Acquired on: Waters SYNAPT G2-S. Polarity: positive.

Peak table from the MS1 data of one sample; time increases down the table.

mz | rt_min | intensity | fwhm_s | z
304.300 | 12.52 | 3.7e2 | 71 | -
171.063 | 12.52 | 3.6e2 | 99 | -
149.108 | 12.52 | 3.2e2 | 51 | -
191.104 | 12.52 | 2.8e2 | 40 | -
360.363 | 12.52 | 2.3e2 | 21 | -
184.113 | 12.52 | 2.2e2 | 55 | -
237.109 | 12.52 | 2.0e2 | 59 | -
841.764 | 12.52 | 2.0e2 | 36 | -
158.190 | 12.52 | 1.7e2 | 24 | -
467.204 | 12.60 | 1.5e3 | 16 | -
245.099 | 12.60 | 9.6e2 | 262 | -
247.166 | 12.60 | 7.4e2 | 91 | -
216.127 | 12.60 | 5.5e2 | 114 | -
285.130 | 12.60 | 5.0e2 | 178 | -
311.927 | 12.60 | 3.5e2 | 20 | -
325.198 | 12.60 | 3.4e2 | 75 | -
153.103 | 12.60 | 3.0e2 | 63 | -
267.121 | 12.60 | 2.5e2 | 31 | -
195.122 | 12.60 | 2.4e2 | 44 | -
194.129 | 12.60 | 2.4e2 | 48 | -
298.243 | 12.60 | 2.3e2 | 47 | -
136.076 | 12.60 | 2.2e2 | 71 | -
220.207 | 12.60 | 2.0e2 | 31 | -
203.065 | 12.60 | 1.9e2 | 59 | -
358.839 | 12.60 | 1.6e2 | 28 | -
111.092 | 12.66 | 7.1e2 | 201 | -
274.169 | 12.66 | 4.7e2 | 83 | -
437.877 | 12.66 | 3.2e2 | 28 | -
203.128 | 12.66 | 2.6e2 | 28 | -
191.117 | 12.66 | 2.4e2 | 43 | -
217.132 | 12.66 | 2.2e2 | 28 | -
165.048 | 12.66 | 2.1e2 | 55 | -
325.162 | 12.66 | 2.1e2 | 28 | -
177.138 | 12.66 | 1.4e2 | 24 | -
158.097 | 12.73 | 8.7e2 | 88 | -
399.177 | 12.73 | 5.5e2 | 16 | -
336.127 | 12.73 | 4.0e2 | 44 | -
771.608 | 12.73 | 3.3e2 | 59 | -
361.238 | 12.73 | 2.8e2 | 36 | -
172.112 | 12.73 | 2.4e2 | 36 | -
